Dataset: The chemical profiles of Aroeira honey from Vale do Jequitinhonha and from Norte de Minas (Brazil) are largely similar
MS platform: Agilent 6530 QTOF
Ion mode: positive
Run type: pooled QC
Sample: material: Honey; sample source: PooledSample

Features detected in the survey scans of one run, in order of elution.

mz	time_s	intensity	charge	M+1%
313.100	175	1.8e3	-	-
144.982	175	1.2e3	-	-
199.060	175	1.2e3	-	-
311.141	175	1.1e3	-	-
279.038	176	2.5e3	-	-
277.003	176	2.1e3	-	-
265.052	176	2.1e3	-	-
105.033	176	1.3e3	-	-
361.164	176	1.2e3	-	-
273.105	176	1.2e3	-	-
367.169	176	1.2e3	-	-
243.013	176	1.1e3	-	-
443.623	176	1.1e3	-	-
236.199	176	1.1e3	-	-
467.132	176	1.1e3	-	-
244.119	176	2.8e3	-	-
109.047	176	2.4e3	-	-
160.097	176	2.0e3	-	-
407.114	176	1.8e3	-	-
263.132	176	1.2e3	-	-
276.073	176	1.2e3	-	-
146.055	176	1.1e3	-	-
348.164	176	1.1e3	-	-
120.055	177	2.2e3	-	-
437.055	177	2.2e3	-	-
510.152	177	2.0e3	-	-
180.977	177	1.5e3	-	-
304.103	177	1.2e3	-	-
421.132	177	1.1e3	-	-
154.087	177	3.1e3	-	-
332.967	177	2.9e3	-	-
200.092	177	2.0e3	-	-
215.014	177	1.5e3	-	-
481.151	177	1.3e3	-	-
246.135	177	1.2e3	-	-
233.132	177	1.2e3	-	-
423.109	177	1.1e3	-	-
225.035	177	1.1e3	-	-
147.082	177	1.1e3	-	-
204.056	178	4.6e3	-	-
497.057	178	4.5e3	-	-
451.031	178	2.6e3	-	-
289.052	178	2.3e3	-	-
272.567	178	1.8e3	-	-
305.135	178	1.8e3	-	-
180.067	178	1.6e3	-	-
110.013	178	1.5e3	-	-
331.099	178	1.4e3	-	-
136.074	178	1.3e3	-	-
243.017	178	1.2e3	-	-
398.201	178	1.1e3	-	-
241.072	178	1.1e3	-	-
126.091	178	4.5e3	-	-
379.177	178	2.8e3	-	-
283.038	178	1.4e3	-	-
599.108	178	1.2e3	-	-
277.000	179	1.8e3	-	-
287.074	179	1.7e3	-	-
205.063	179	1.7e3	-	-
525.136	179	1.5e3	-	-
350.113	179	1.4e3	-	-
301.050	179	1.3e3	-	-
265.023	179	3.3e3	-	-
288.108	179	2.5e3	-	-
259.080	179	2.1e3	-	-
322.150	179	2.1e3	-	-
279.041	179	2.1e3	-	-
217.117	179	2.0e3	-	-
168.959	179	1.6e3	-	-
252.957	179	1.6e3	-	-
182.965	179	1.3e3	-	-
346.149	179	1.2e3	-	-
113.023	179	1.2e3	-	-
513.027	179	1.1e3	-	-
393.296	179	1.1e3	-	-
129.010	179	1.1e3	-	-
247.079	180	2.6e3	-	-
203.100	180	1.8e3	-	-
112.955	180	1.4e3	-	-
204.090	180	1.3e3	-	-
513.032	180	1.2e3	-	-
309.047	180	1.1e3	-	-
306.086	180	1.1e3	-	-
336.097	180	1.8e3	-	-
310.089	180	1.4e3	-	-
351.070	180	1.2e3	-	-
442.192	180	1.2e3	-	-
437.126	181	2.4e3	-	-
149.064	181	1.3e3	-	-
272.114	181	1.3e3	-	-
622.253	181	1.3e3	-	-
136.992	181	1.2e3	-	-
303.117	181	1.2e3	-	-
436.061	181	1.2e3	-	-
106.066	181	4.7e3	-	-
150.077	181	1.9e3	-	-
460.203	181	1.7e3	-	-
149.059	181	1.6e3	-	-
128.042	181	1.6e3	-	-
337.110	181	1.3e3	-	-
307.058	181	1.1e3	-	-
305.084	182	4.8e3	-	-
302.144	182	2.3e3	-	-
212.925	182	1.9e3	-	-
333.114	182	1.5e3	-	-
427.075	182	1.1e3	-	-
102.128	182	1.2e3	-	-
243.015	182	1.2e3	-	-
302.086	183	1.8e3	-	-
279.160	183	1.5e3	-	-
140.963	183	1.5e3	-	-
128.952	183	1.3e3	-	-
213.082	183	1.1e3	-	-
215.016	183	1.3e3	-	-
399.082	183	1.1e3	-	-
307.063	183	1.1e3	-	-
144.066	184	2.9e3	-	-
167.022	184	1.8e3	-	-
511.160	184	1.6e3	-	-
218.103	184	1.4e3	-	-
161.062	184	1.5e3	-	-
295.010	184	1.5e3	-	-
161.023	184	1.3e3	-	-
261.096	185	4.2e3	-	-
377.106	185	2.6e3	1	21
207.028	185	1.8e3	-	-
141.004	185	1.7e3	-	-
332.130	185	1.1e3	-	-
124.039	185	4.6e3	-	-
114.065	185	1.9e3	-	-
249.040	185	1.5e3	-	-
393.100	186	2.3e3	-	-
342.148	186	1.7e3	-	-
394.171	186	1.3e3	-	-
265.024	186	3.3e3	-	-
174.115	186	1.7e3	-	-
311.138	186	1.1e3	-	-
298.114	187	3.6e3	-	-
109.051	187	2.0e3	-	-
128.107	187	1.8e3	-	-
172.060	187	1.6e3	-	-
144.981	187	1.5e3	-	-
154.085	187	1.3e3	-	-
321.052	187	1.2e3	-	-
280.099	187	1.1e3	-	-
280.994	187	1.1e3	-	-
198.113	187	3.9e3	-	-
215.015	187	1.4e3	-	-
387.043	187	1.2e3	-	-
111.979	187	1.1e3	-	-
130.992	188	2.6e3	-	-
156.102	188	1.5e3	-	-
113.024	188	1.3e3	-	-
160.100	188	1.7e3	-	-
252.955	188	1.4e3	-	-
235.137	188	1.3e3	-	-
122.970	188	1.3e3	-	-
178.071	188	1.2e3	-	-
239.013	188	1.1e3	-	-
112.997	188	1.1e3	-	-
180.974	189	2.1e3	-	-
125.071	189	1.9e3	-	-
263.058	189	1.5e3	-	-
170.081	189	1.4e3	-	-
168.066	189	1.4e3	-	-
259.084	189	1.3e3	-	-
233.136	189	1.2e3	-	-
199.018	189	1.1e3	-	-
161.067	189	3.2e3	-	-
152.905	189	1.5e3	-	-
159.024	189	1.3e3	-	-
264.999	189	1.2e3	-	-
319.101	190	2.0e3	-	-
281.072	190	1.7e3	-	-
249.044	190	1.5e3	-	-
309.125	190	1.5e3	-	-
122.964	190	1.4e3	-	-
109.944	190	1.1e3	-	-
122.097	190	2.5e3	-	-
345.075	190	1.4e3	-	-
121.029	191	2.5e3	-	-
303.122	192	2.1e3	-	-
301.018	192	2.0e3	-	-
109.102	192	1.2e3	-	-
129.014	192	1.2e3	-	-
102.093	192	1.1e3	-	-
182.081	192	1.1e3	-	-
255.268	192	1.1e3	-	-
236.149	193	3.4e3	-	-
279.042	193	1.2e3	-	-
152.071	194	4.8e3	-	-
305.124	194	1.6e3	-	-
112.050	194	1.5e3	-	-
394.173	194	1.4e3	-	-
303.117	194	1.4e3	-	-
207.030	194	1.2e3	-	-
292.145	194	2.1e3	-	-
185.041	194	1.7e3	-	-
162.077	195	2.0e3	-	-
233.062	195	1.8e3	-	-
329.169	195	1.6e3	-	-
167.033	195	1.5e3	-	-
186.113	195	1.5e3	-	-
142.994	195	1.9e3	-	-
303.149	195	1.5e3	-	-
291.038	195	1.2e3	-	-
297.240	196	1.5e3	-	-
112.957	196	1.2e3	-	-
258.131	196	1.1e3	-	-
198.970	196	1.6e3	-	-
279.039	196	1.2e3	-	-
126.987	196	1.1e3	-	-
113.001	196	1.1e3	-	-
246.133	197	2.5e3	-	-
244.942	197	1.7e3	-	-
385.092	197	1.4e3	-	-
174.113	197	1.3e3	-	-
159.023	197	1.2e3	-	-
258.107	197	1.2e3	-	-
309.050	197	1.1e3	-	-
252.953	198	1.2e3	-	-
261.131	198	1.2e3	-	-
263.076	198	1.1e3	-	-
272.964	198	1.1e3	-	-
290.126	199	1.7e3	-	-
142.948	199	1.5e3	-	-
280.103	199	1.8e3	-	-
128.987	199	1.2e3	-	-
234.146	200	2.2e3	-	-
141.004	200	1.5e3	-	-
223.063	200	1.2e3	-	-
302.143	200	2.8e3	-	-
122.096	200	2.5e3	-	-
142.086	200	1.7e3	-	-
464.376	200	1.4e3	1	48
239.018	200	1.2e3	-	-
130.053	200	1.1e3	-	-
184.096	201	1.3e3	-	-
121.029	201	1.8e3	-	-
172.097	201	1.7e3	-	-
288.106	201	1.4e3	-	-
217.069	202	2.5e3	-	-
140.960	202	1.7e3	-	-
424.181	202	3.9e3	-	-
130.086	202	3.8e3	-	-
333.114	202	2.5e3	-	-
349.107	202	2.2e3	-	-
186.112	202	2.1e3	-	-
160.133	202	1.9e3	-	-
301.092	202	1.3e3	-	-
207.031	202	1.2e3	-	-
126.968	202	1.2e3	-	-
509.147	203	4.8e3	-	-
182.082	203	4.0e3	-	-
274.135	203	4.0e3	-	-
465.122	203	3.2e3	-	-
405.129	203	2.7e3	-	-
451.144	203	2.2e3	-	-
290.160	203	2.1e3	-	-
380.191	203	2.1e3	-	-
436.192	203	2.0e3	-	-
144.065	203	2.0e3	-	-
374.180	203	1.9e3	-	-
522.218	203	1.8e3	-	-
114.092	203	1.7e3	-	-
377.104	203	1.6e3	-	-
107.049	203	1.6e3	-	-
304.101	203	1.4e3	-	-
140.106	203	1.4e3	-	-
288.144	203	1.4e3	-	-
320.170	203	1.4e3	-	-
272.149	203	1.3e3	-	-
358.148	203	1.3e3	-	-
258.133	203	1.3e3	-	-
270.096	203	1.2e3	-	-
423.090	203	1.2e3	-	-
379.177	203	1.2e3	-	-
541.171	203	1.2e3	-	-
472.139	203	1.2e3	-	-
306.156	203	1.1e3	-	-
108.045	203	1.1e3	-	-
381.197	203	1.1e3	-	-
192.066	203	4.5e3	-	-
331.099	203	4.3e3	1	23
393.136	203	4.2e3	-	-
476.138	203	3.7e3	1	29
142.049	203	3.6e3	-	-
200.128	203	3.3e3	-	-
276.092	203	3.1e3	-	-
180.067	203	3.0e3	-	-
392.191	203	2.3e3	-	-
164.071	203	2.1e3	-	-
460.149	203	2.0e3	-	-
421.132	203	1.9e3	-	-
210.077	203	1.8e3	-	-
214.108	203	1.7e3	-	-
317.119	203	1.7e3	-	-
324.153	203	1.6e3	-	-
123.045	203	1.5e3	-	-
305.121	203	1.5e3	-	-
162.076	203	1.4e3	-	-
490.155	203	1.4e3	-	-
348.167	203	1.3e3	-	-
474.166	203	1.3e3	-	-
168.066	203	1.3e3	-	-
540.229	203	1.3e3	-	-
390.135	203	1.3e3	-	-
315.155	203	1.1e3	-	-
389.105	203	1.1e3	-	-
182.994	203	1.1e3	-	-
398.155	204	2.1e3	-	-
231.085	204	2.0e3	-	-
510.115	204	1.7e3	-	-
330.155	204	1.6e3	-	-
304.104	204	1.2e3	-	-
158.153	204	1.5e3	-	-
435.059	204	1.5e3	-	-
345.060	205	3.9e3	-	-
100.956	205	1.2e3	-	-
102.128	205	1.8e3	-	-
160.110	205	1.1e3	-	-
258.110	206	1.1e3	-	-
223.064	206	1.1e3	-	-
256.087	207	1.4e3	-	-
122.967	207	1.8e3	-	-
275.111	207	1.6e3	-	-
258.113	207	1.3e3	-	-
252.957	208	1.4e3	-	-
116.071	208	4.1e3	-	-
497.057	208	1.8e3	-	-
146.081	208	1.4e3	-	-
100.957	208	1.1e3	-	-
241.944	209	2.5e3	-	-
134.060	209	1.5e3	-	-
122.096	209	3.2e3	-	-
140.957	209	2.7e3	-	-
109.944	209	1.8e3	-	-
121.030	210	3.3e3	1	16
923.013	210	3.3e3	1	25
329.173	210	1.8e3	-	-
254.994	210	1.6e3	-	-
109.101	210	1.3e3	-	-
144.981	210	1.3e3	-	-
136.062	211	1.4e3	-	-
233.138	211	1.3e3	-	-
219.018	211	1.2e3	-	-
102.944	212	1.6e3	-	-
144.100	212	1.4e3	-	-
114.093	212	1.1e3	-	-
381.086	212	1.1e3	-	-
109.029	213	1.5e3	-	-
127.074	213	1.1e3	-	-
145.049	213	1.2e3	-	-
353.304	214	1.3e3	-	-
414.270	215	2.3e3	-	-
114.066	216	1.9e3	-	-
233.136	216	1.2e3	-	-
207.032	216	1.1e3	-	-
122.964	216	2.0e3	-	-
161.060	216	1.9e3	-	-
179.070	216	1.6e3	-	-
279.161	217	1.5e3	-	-
109.944	217	1.4e3	-	-
445.793	217	1.2e3	-	-
315.158	217	1.4e3	-	-
311.139	218	1.3e3	-	-
331.100	218	1.1e3	-	-
445.797	219	1.7e3	1	44
112.957	219	1.5e3	-	-
294.100	219	1.4e3	-	-
383.147	219	1.3e3	-	-
256.084	219	1.4e3	-	-
527.157	219	1.1e3	-	-
238.072	220	2.5e3	-	-
274.093	220	1.7e3	-	-
167.033	220	1.6e3	-	-
309.123	220	1.7e3	-	-
111.045	220	1.1e3	-	-
256.082	221	1.9e3	-	-
122.967	221	1.6e3	-	-
315.089	221	1.2e3	-	-
441.297	221	1.1e3	-	-
134.062	221	1.2e3	-	-
393.298	222	2.0e3	-	-
279.158	222	1.2e3	-	-
130.051	222	3.5e3	-	-
137.046	223	3.3e3	-	-
180.975	223	1.3e3	-	-
218.934	224	1.1e3	-	-
100.956	224	1.3e3	-	-
158.995	225	1.1e3	-	-
126.949	225	1.1e3	-	-
276.146	226	1.3e3	-	-
174.991	226	1.1e3	-	-
168.951	227	1.1e3	-	-
112.954	227	1.1e3	-	-
100.933	228	1.6e3	-	-
116.933	228	1.2e3	-	-
158.999	228	1.1e3	-	-
219.142	228	1.6e3	-	-
